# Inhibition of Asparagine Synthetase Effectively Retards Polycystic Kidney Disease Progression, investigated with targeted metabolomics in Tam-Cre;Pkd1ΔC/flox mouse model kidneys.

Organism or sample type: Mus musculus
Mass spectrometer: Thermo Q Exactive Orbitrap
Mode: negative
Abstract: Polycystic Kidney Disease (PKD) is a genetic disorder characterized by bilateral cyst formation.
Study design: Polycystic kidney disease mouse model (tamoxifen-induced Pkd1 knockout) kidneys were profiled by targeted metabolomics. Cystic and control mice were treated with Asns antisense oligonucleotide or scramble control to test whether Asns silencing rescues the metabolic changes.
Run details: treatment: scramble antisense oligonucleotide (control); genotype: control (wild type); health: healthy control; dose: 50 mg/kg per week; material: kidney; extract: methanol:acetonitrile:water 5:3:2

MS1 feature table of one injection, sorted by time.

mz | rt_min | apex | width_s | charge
151.040 | 0.02 | 1.4e5 | 1 | -
117.929 | 0.03 | 1.7e5 | 1 | -
72.009 | 0.03 | 1.9e5 | 1 | -
132.923 | 0.03 | 1.2e5 | 2 | -
68.014 | 0.03 | 2.7e5 | 2 | -
101.024 | 0.03 | 1.2e5 | 2 | -
101.024 | 0.06 | 1.1e5 | 2 | -
117.929 | 0.07 | 1.8e5 | 4 | -
68.014 | 0.07 | 2.7e5 | 1 | -
113.036 | 0.07 | 1.8e5 | 1 | -
86.025 | 0.07 | 1.8e5 | 2 | -
72.009 | 0.07 | 1.8e5 | 1 | -
132.923 | 0.07 | 1.1e5 | 3 | -
120.032 | 0.08 | 8.2e4 | 3 | -
126.965 | 0.08 | 4.9e5 | 1 | -
78.919 | 0.10 | 3.9e5 | 2 | -
98.025 | 0.10 | 3.5e5 | 3 | -
74.025 | 0.10 | 3.2e5 | 9 | -
68.014 | 0.10 | 3.2e5 | 3 | -
117.929 | 0.10 | 1.7e5 | 2 | -
101.024 | 0.10 | 1.1e5 | 2 | -
147.959 | 0.10 | 9.8e4 | 6 | -
72.009 | 0.11 | 1.7e5 | 2 | -
151.040 | 0.11 | 1.4e5 | 4 | -
97.041 | 0.12 | 2.0e5 | 3 | -
113.036 | 0.12 | 1.8e5 | 2 | -
109.041 | 0.12 | 1.2e5 | 4 | -
120.032 | 0.12 | 9.5e4 | 2 | -
86.025 | 0.12 | 1.9e5 | 15 | -
121.030 | 0.12 | 9.0e4 | 5 | -
151.040 | 0.13 | 1.4e5 | 3 | -
115.051 | 0.14 | 3.1e5 | 5 | -
194.906 | 0.14 | 4.5e5 | 11 | -
97.041 | 0.14 | 1.8e5 | 1 | -
132.923 | 0.14 | 1.2e5 | 3 | -
120.032 | 0.15 | 1.0e5 | 3 | -
121.030 | 0.15 | 9.0e4 | 2 | -
98.025 | 0.16 | 3.5e5 | 2 | -
126.965 | 0.16 | 4.9e5 | 6 | -
113.036 | 0.16 | 1.9e5 | 3 | -
97.041 | 0.16 | 1.7e5 | 1 | -
101.024 | 0.16 | 1.1e5 | 2 | -
78.919 | 0.19 | 3.9e5 | 4 | -
151.040 | 0.19 | 1.5e5 | 3 | -
101.024 | 0.19 | 1.2e5 | 4 | -
113.036 | 0.20 | 1.7e5 | 2 | -
132.923 | 0.20 | 1.0e5 | 11 | -
120.032 | 0.20 | 1.0e5 | 4 | 1
115.051 | 0.22 | 3.2e5 | 9 | -
85.004 | 0.22 | 1.5e5 | 1 | -
121.030 | 0.23 | 9.4e4 | 2 | -
117.929 | 0.24 | 1.6e5 | 2 | -
151.040 | 0.25 | 1.4e5 | 5 | -
98.025 | 0.26 | 3.4e5 | 10 | -
113.036 | 0.26 | 1.8e5 | 4 | -
85.004 | 0.26 | 1.7e5 | 4 | -
120.032 | 0.29 | 9.6e4 | 2 | -
78.919 | 0.30 | 3.9e5 | 4 | -
126.965 | 0.30 | 4.9e5 | 8 | -
75.009 | 0.32 | 3.7e5 | 2 | -
151.040 | 0.32 | 1.4e5 | 1 | -
75.009 | 0.34 | 4.0e5 | 2 | -
72.009 | 0.34 | 1.9e5 | 4 | -
92.025 | 0.34 | 8.8e4 | 5 | -
116.035 | 0.34 | 8.7e4 | 4 | -
78.919 | 0.34 | 3.9e5 | 3 | -
74.025 | 0.34 | 3.2e5 | 10 | -
121.030 | 0.34 | 9.3e4 | 5 | -
151.040 | 0.35 | 1.4e5 | 4 | -
109.041 | 0.35 | 1.2e5 | 13 | -
117.929 | 0.36 | 1.7e5 | 5 | -
120.032 | 0.36 | 1.0e5 | 2 | -
75.009 | 0.37 | 3.8e5 | 1 | -
85.004 | 0.38 | 1.5e5 | 2 | -
75.009 | 0.39 | 4.0e5 | 1 | -
78.919 | 0.39 | 3.9e5 | 2 | -
101.024 | 0.40 | 1.0e5 | 2 | 1
187.010 | 0.41 | 9.8e4 | 10 | -
98.025 | 0.41 | 3.2e5 | 6 | -
117.929 | 0.42 | 1.6e5 | 4 | -
121.030 | 0.42 | 9.4e4 | 5 | -
75.009 | 0.43 | 4.1e5 | 2 | -
74.025 | 0.43 | 3.1e5 | 4 | -
766.540 | 0.43 | 8.2e4 | 1 | 1
113.036 | 0.44 | 2.0e5 | 12 | -
117.929 | 0.44 | 1.7e5 | 3 | -
78.919 | 0.45 | 3.9e5 | 5 | -
75.009 | 0.45 | 3.8e5 | 1 | -
85.004 | 0.45 | 1.5e5 | 1 | -
101.024 | 0.45 | 1.0e5 | 3 | -
120.032 | 0.46 | 1.0e5 | 3 | -
121.030 | 0.46 | 1.0e5 | 2 | -
234.976 | 0.47 | 6.1e5 | 10 | -
132.923 | 0.47 | 9.4e4 | 11 | -
75.009 | 0.47 | 4.0e5 | 2 | -
74.025 | 0.47 | 3.1e5 | 3 | -
85.004 | 0.47 | 1.5e5 | 2 | -
151.040 | 0.47 | 1.4e5 | 1 | -
101.024 | 0.47 | 1.1e5 | 2 | -
92.025 | 0.49 | 8.3e4 | 1 | -
78.919 | 0.49 | 3.8e5 | 2 | -
151.040 | 0.49 | 1.5e5 | 2 | -
127.001 | 0.50 | 2.7e5 | 14 | -
117.929 | 0.51 | 1.5e5 | 2 | -
236.971 | 0.52 | 2.8e5 | 14 | -
72.009 | 0.52 | 1.9e5 | 13 | -
177.968 | 0.52 | 1.5e5 | 14 | -
174.955 | 0.52 | 1.3e5 | 12 | -
234.976 | 0.52 | 7.3e5 | 6 | -
220.960 | 0.52 | 1.8e5 | 13 | -
599.606 | 0.52 | 1.2e5 | 2 | 2
434.111 | 0.52 | 8.1e4 | 2 | 2
176.970 | 0.52 | 6.7e4 | 13 | -
176.950 | 0.52 | 6.4e4 | 8 | -
216.854 | 0.53 | 1.7e5 | 2 | -
563.044 | 0.53 | 1.6e5 | 2 | 2
151.040 | 0.53 | 1.5e5 | 5 | -
222.956 | 0.53 | 7.3e4 | 11 | -
289.010 | 0.53 | 2.8e5 | 2 | 2
740.187 | 0.53 | 1.9e5 | 2 | 1
404.131 | 0.53 | 1.1e5 | 2 | -
546.076 | 0.53 | 1.1e5 | 2 | 2
397.550 | 0.53 | 8.0e4 | 2 | 2
126.965 | 0.54 | 6.6e5 | 13 | -
579.027 | 0.54 | 6.3e5 | 2 | 1
318.512 | 0.54 | 2.2e5 | 2 | -
462.067 | 0.54 | 2.1e5 | 2 | -
177.968 | 0.54 | 1.4e5 | 3 | -
370.588 | 0.54 | 1.3e5 | 2 | 2
358.544 | 0.54 | 1.2e5 | 2 | -
113.024 | 0.54 | 1.1e5 | 3 | -
325.520 | 0.54 | 1.1e5 | 2 | -
264.018 | 0.54 | 7.8e4 | 2 | -
157.087 | 0.54 | 7.5e4 | 8 | -
230.530 | 0.54 | 7.7e5 | 2 | 2
371.538 | 0.54 | 2.9e5 | 2 | -
175.025 | 0.54 | 2.4e5 | 2 | -
338.989 | 0.54 | 1.3e5 | 3 | -
253.998 | 0.54 | 1.1e5 | 2 | -
210.992 | 0.54 | 9.0e4 | 2 | -
443.055 | 0.54 | 8.3e4 | 2 | -
621.930 | 0.54 | 8.2e4 | 3 | 1
87.020 | 0.54 | 6.3e4 | 18 | -
402.995 | 0.55 | 7.4e5 | 2 | -
505.989 | 0.55 | 6.7e5 | 2 | 1
304.061 | 0.55 | 2.9e5 | 2 | -
281.448 | 0.55 | 2.2e5 | 2 | -
356.387 | 0.55 | 1.7e5 | 2 | 3
198.972 | 0.55 | 8.6e4 | 2 | -
166.975 | 0.55 | 8.0e4 | 3 | -
309.506 | 0.55 | 7.8e4 | 2 | -
353.004 | 0.55 | 7.5e4 | 2 | -
268.937 | 0.55 | 7.2e4 | 2 | -
280.450 | 0.55 | 5.8e5 | 2 | 2
152.986 | 0.55 | 2.6e5 | 2 | -
67.905 | 0.55 | 2.4e5 | 2 | -
554.123 | 0.55 | 2.1e5 | 2 | 1
333.029 | 0.55 | 2.1e5 | 2 | 2
667.064 | 0.55 | 2.0e5 | 2 | 1
536.069 | 0.55 | 1.9e5 | 2 | -
628.056 | 0.55 | 1.9e5 | 2 | 1
633.127 | 0.55 | 1.9e5 | 2 | 1
348.001 | 0.55 | 1.7e5 | 2 | -
332.021 | 0.55 | 1.6e5 | 3 | -
284.911 | 0.55 | 1.4e5 | 2 | -
334.026 | 0.55 | 1.4e5 | 2 | -
121.030 | 0.55 | 1.2e5 | 4 | -
402.011 | 0.55 | 9.6e4 | 2 | -
272.089 | 0.55 | 9.2e4 | 2 | -
194.997 | 0.55 | 8.6e4 | 3 | -
195.992 | 0.55 | 8.1e4 | 2 | -
615.048 | 0.55 | 7.8e4 | 1 | -
316.060 | 0.55 | 7.7e4 | 2 | -
171.103 | 0.55 | 7.5e4 | 24 | -
357.993 | 0.55 | 7.2e4 | 2 | -
67.453 | 0.55 | 7.0e4 | 2 | -
282.953 | 0.55 | 6.9e4 | 2 | -
338.049 | 0.55 | 6.6e4 | 2 | -
69.904 | 0.55 | 6.3e4 | 2 | -
340.033 | 0.55 | 6.2e4 | 3 | -
306.067 | 0.56 | 6.4e5 | 2 | 2
67.342 | 0.56 | 4.2e5 | 2 | -
535.037 | 0.56 | 3.5e5 | 2 | 1
235.987 | 0.56 | 3.1e5 | 2 | -
330.033 | 0.56 | 2.6e5 | 2 | 2
168.981 | 0.56 | 2.4e5 | 2 | -
282.020 | 0.56 | 2.1e5 | 2 | 2
587.030 | 0.56 | 2.0e5 | 2 | -
276.558 | 0.56 | 1.7e5 | 2 | -
310.531 | 0.56 | 1.6e5 | 2 | -
709.112 | 0.56 | 1.4e5 | 1 | -
661.074 | 0.56 | 1.3e5 | 2 | -
114.020 | 0.56 | 1.1e5 | 14 | -
251.041 | 0.56 | 8.9e4 | 2 | -
249.019 | 0.56 | 8.8e4 | 2 | -
378.098 | 0.56 | 7.9e4 | 2 | -
182.997 | 0.56 | 7.9e4 | 3 | -
533.086 | 0.56 | 7.2e4 | 1 | -
352.997 | 0.56 | 6.8e4 | 2 | -
174.041 | 0.56 | 5.4e5 | 2 | -
306.961 | 0.56 | 4.8e5 | 2 | 1
442.017 | 0.56 | 4.0e5 | 2 | 1
115.051 | 0.56 | 3.7e5 | 16 | -
210.029 | 0.56 | 3.5e5 | 2 | -
272.000 | 0.56 | 2.6e5 | 2 | -
246.939 | 0.56 | 2.3e5 | 2 | -
588.075 | 0.56 | 2.1e5 | 2 | 1
113.036 | 0.56 | 2.1e5 | 5 | -
224.023 | 0.56 | 1.9e5 | 3 | -
202.950 | 0.56 | 1.7e5 | 2 | -
292.945 | 0.56 | 1.5e5 | 2 | -
604.071 | 0.56 | 1.5e5 | 2 | -
442.052 | 0.56 | 1.4e5 | 2 | -
92.025 | 0.56 | 1.3e5 | 11 | -
247.039 | 0.56 | 1.1e5 | 3 | -
158.939 | 0.56 | 1.0e5 | 2 | -
448.004 | 0.56 | 1.0e5 | 2 | -
138.971 | 0.56 | 9.6e4 | 2 | -
622.069 | 0.56 | 9.5e4 | 2 | -
307.958 | 0.56 | 9.2e4 | 2 | -
354.061 | 0.56 | 9.1e4 | 2 | -
327.920 | 0.56 | 9.0e4 | 2 | -
467.091 | 0.56 | 9.0e4 | 2 | -
716.993 | 0.56 | 8.7e4 | 2 | -
254.982 | 0.56 | 8.1e4 | 2 | -
198.992 | 0.56 | 8.0e4 | 2 | -
237.532 | 0.56 | 8.0e4 | 2 | -
154.966 | 0.56 | 7.9e4 | 2 | -
403.998 | 0.56 | 7.7e4 | 3 | -
523.989 | 0.56 | 7.2e4 | 1 | -
426.507 | 0.56 | 7.1e4 | 1 | -
318.528 | 0.56 | 6.9e4 | 2 | -
563.032 | 0.56 | 6.4e4 | 2 | -
112.937 | 0.57 | 7.5e5 | 2 | -
332.031 | 0.57 | 4.2e5 | 2 | -
232.940 | 0.57 | 3.7e5 | 2 | -
216.945 | 0.57 | 2.8e5 | 2 | -
86.025 | 0.57 | 2.2e5 | 15 | -
188.056 | 0.57 | 1.9e5 | 3 | -
336.016 | 0.57 | 1.3e5 | 2 | -
248.935 | 0.57 | 1.2e5 | 2 | -
98.956 | 0.57 | 1.1e5 | 2 | -
665.069 | 0.57 | 9.5e4 | 2 | -
190.036 | 0.57 | 8.8e4 | 3 | -
296.044 | 0.57 | 8.5e4 | 3 | -
210.008 | 0.57 | 8.1e4 | 2 | -
261.073 | 0.57 | 6.7e4 | 2 | -
541.963 | 0.57 | 9.0e4 | 2 | 1
332.533 | 0.57 | 7.9e4 | 2 | -
73.030 | 0.57 | 6.2e5 | 3 | -
270.932 | 0.57 | 3.1e5 | 2 | -
336.062 | 0.57 | 1.3e5 | 2 | -
212.910 | 0.57 | 1.2e5 | 1 | -
598.036 | 0.57 | 7.6e4 | 2 | -
128.035 | 0.58 | 6.5e5 | 1 | -
196.895 | 0.58 | 6.1e5 | 2 | -
103.004 | 0.58 | 2.9e5 | 4 | -
709.122 | 0.58 | 1.9e5 | 2 | -
214.996 | 0.58 | 1.1e5 | 1 | -
174.947 | 0.58 | 1.1e5 | 2 | -
344.917 | 0.58 | 1.0e5 | 1 | -
300.049 | 0.58 | 4.2e5 | 3 | -
289.033 | 0.58 | 4.0e5 | 2 | -
523.999 | 0.58 | 3.7e5 | 2 | -
304.044 | 0.58 | 1.4e5 | 2 | -
168.991 | 0.58 | 1.1e5 | 4 | -
401.025 | 0.58 | 1.0e5 | 1 | -
621.976 | 0.58 | 1.0e5 | 1 | -
299.942 | 0.58 | 7.0e4 | 1 | -
78.919 | 0.59 | 6.5e5 | 5 | -
322.045 | 0.59 | 5.3e5 | 2 | -
326.989 | 0.59 | 4.0e5 | 2 | -
356.999 | 0.59 | 3.4e5 | 2 | -
261.038 | 0.59 | 3.1e5 | 3 | -
243.028 | 0.59 | 3.1e5 | 3 | -
482.102 | 0.59 | 3.1e5 | 2 | -
314.905 | 0.59 | 2.8e5 | 2 | -
216.928 | 0.59 | 2.4e5 | 2 | -
209.012 | 0.59 | 2.3e5 | 2 | -
231.028 | 0.59 | 2.3e5 | 2 | -
266.005 | 0.59 | 2.2e5 | 2 | -
533.106 | 0.59 | 2.2e5 | 3 | -
367.065 | 0.59 | 2.1e5 | 1 | -
305.028 | 0.59 | 2.0e5 | 2 | -
495.042 | 0.59 | 1.9e5 | 2 | -
216.981 | 0.59 | 1.4e5 | 1 | -
319.044 | 0.59 | 1.3e5 | 3 | -
348.087 | 0.59 | 1.0e5 | 2 | -
341.004 | 0.59 | 1.0e5 | 2 | -
363.982 | 0.59 | 7.7e4 | 1 | -
147.030 | 0.59 | 7.4e5 | 4 | -
274.104 | 0.59 | 6.7e5 | 2 | -
343.020 | 0.59 | 4.4e5 | 2 | -
585.077 | 0.59 | 4.0e5 | 2 | -
111.009 | 0.59 | 3.4e5 | 4 | -
366.960 | 0.59 | 3.1e5 | 2 | -
333.059 | 0.59 | 2.8e5 | 2 | -
547.121 | 0.59 | 2.5e5 | 2 | -
399.095 | 0.59 | 2.2e5 | 1 | -
523.058 | 0.59 | 2.2e5 | 2 | -
293.028 | 0.59 | 2.2e5 | 2 | -
145.051 | 0.59 | 2.0e5 | 3 | -
420.022 | 0.59 | 1.8e5 | 2 | -
309.046 | 0.59 | 1.7e5 | 1 | -
390.900 | 0.59 | 1.6e5 | 2 | -
154.928 | 0.59 | 1.5e5 | 3 | -
318.060 | 0.59 | 1.5e5 | 2 | -
205.035 | 0.59 | 1.4e5 | 2 | -
372.081 | 0.59 | 1.3e5 | 1 | -
204.004 | 0.59 | 1.2e5 | 2 | -
275.125 | 0.59 | 1.2e5 | 1 | -
223.927 | 0.59 | 1.1e5 | 2 | -
98.967 | 0.59 | 1.0e5 | 4 | -
398.026 | 0.59 | 1.0e5 | 2 | -
301.044 | 0.59 | 1.0e5 | 2 | -
417.057 | 0.59 | 9.6e4 | 1 | -
359.015 | 0.59 | 7.6e4 | 1 | -
287.841 | 0.59 | 7.5e4 | 1 | -
230.007 | 0.60 | 5.2e5 | 2 | -
208.962 | 0.60 | 4.0e5 | 2 | -
253.050 | 0.60 | 2.2e5 | 2 | -
188.866 | 0.60 | 2.0e5 | 3 | -
258.038 | 0.60 | 1.8e5 | 2 | -
158.925 | 0.60 | 1.7e5 | 2 | -
232.976 | 0.60 | 1.5e5 | 2 | -
412.882 | 0.60 | 1.5e5 | 2 | -
382.100 | 0.60 | 1.3e5 | 1 | -
338.989 | 0.60 | 1.2e5 | 1 | -
519.054 | 0.60 | 1.1e5 | 1 | -
640.140 | 0.60 | 9.9e4 | 1 | -
233.078 | 0.60 | 9.4e4 | 2 | -
287.995 | 0.60 | 9.0e4 | 1 | -
357.083 | 0.60 | 8.8e4 | 2 | -
102.056 | 0.60 | 7.6e5 | 2 | -
75.009 | 0.60 | 6.6e5 | 7 | -
324.094 | 0.60 | 6.0e5 | 2 | -
475.990 | 0.60 | 5.1e5 | 1 | -
384.037 | 0.60 | 4.5e5 | 2 | -
378.013 | 0.60 | 3.6e5 | 1 | -
105.019 | 0.60 | 3.1e5 | 2 | -
371.083 | 0.60 | 3.1e5 | 2 | -
98.974 | 0.60 | 2.6e5 | 2 | -
246.992 | 0.60 | 2.6e5 | 2 | -
131.035 | 0.60 | 2.4e5 | 4 | -
102.020 | 0.60 | 2.3e5 | 2 | -
279.566 | 0.60 | 1.8e5 | 3 | -
196.951 | 0.60 | 1.8e5 | 1 | -
147.043 | 0.60 | 1.5e5 | 2 | -
558.005 | 0.60 | 1.5e5 | 1 | -
291.012 | 0.60 | 1.3e5 | 1 | -
282.999 | 0.60 | 1.2e5 | 1 | -
162.041 | 0.60 | 1.2e5 | 1 | -
274.977 | 0.60 | 1.1e5 | 1 | -
376.101 | 0.60 | 1.1e5 | 2 | -
282.912 | 0.60 | 8.7e4 | 2 | -
126.965 | 0.61 | 6.5e5 | 9 | -
149.046 | 0.61 | 6.0e5 | 2 | -
155.002 | 0.61 | 5.9e5 | 2 | -
174.017 | 0.61 | 5.8e5 | 2 | -
142.999 | 0.61 | 5.4e5 | 2 | -
250.973 | 0.61 | 5.2e5 | 1 | -
88.040 | 0.61 | 4.8e5 | 2 | -
460.028 | 0.61 | 4.8e5 | 2 | -
176.056 | 0.61 | 4.4e5 | 2 | -
293.069 | 0.61 | 4.1e5 | 1 | -
178.894 | 0.61 | 4.0e5 | 2 | -
241.012 | 0.61 | 3.8e5 | 2 | -
228.994 | 0.61 | 3.7e5 | 1 | -
203.067 | 0.61 | 3.5e5 | 3 | -
560.141 | 0.61 | 2.9e5 | 2 | -
351.057 | 0.61 | 2.8e5 | 2 | -
137.892 | 0.61 | 2.8e5 | 3 | -
112.040 | 0.61 | 2.8e5 | 3 | -
190.018 | 0.61 | 2.2e5 | 3 | -
276.975 | 0.61 | 1.9e5 | 1 | -
163.840 | 0.61 | 1.8e5 | 2 | -
261.029 | 0.61 | 1.7e5 | 1 | -
112.988 | 0.61 | 1.7e5 | 1 | -
146.962 | 0.61 | 1.3e5 | 1 | -
267.072 | 0.61 | 1.3e5 | 1 | -
335.966 | 0.61 | 1.3e5 | 2 | -
337.078 | 0.61 | 1.2e5 | 2 | -
121.014 | 0.61 | 1.2e5 | 2 | -
207.015 | 0.61 | 1.1e5 | 2 | -
242.034 | 0.61 | 1.1e5 | 1 | -
84.009 | 0.61 | 8.7e4 | 4 | -
241.060 | 0.61 | 7.1e5 | 2 | -
185.022 | 0.61 | 6.7e5 | 2 | -
129.019 | 0.61 | 6.0e5 | 2 | -
308.099 | 0.61 | 5.9e5 | 2 | -
230.997 | 0.61 | 5.2e5 | 1 | -
71.014 | 0.61 | 5.2e5 | 2 | -
186.046 | 0.61 | 5.1e5 | 1 | -
99.009 | 0.61 | 4.4e5 | 1 | -
80.975 | 0.61 | 4.1e5 | 2 | -
301.024 | 0.61 | 3.7e5 | 2 | -
131.046 | 0.61 | 3.5e5 | 1 | -
113.024 | 0.61 | 3.2e5 | 2 | -
162.843 | 0.61 | 3.0e5 | 2 | -
164.840 | 0.61 | 2.9e5 | 1 | -
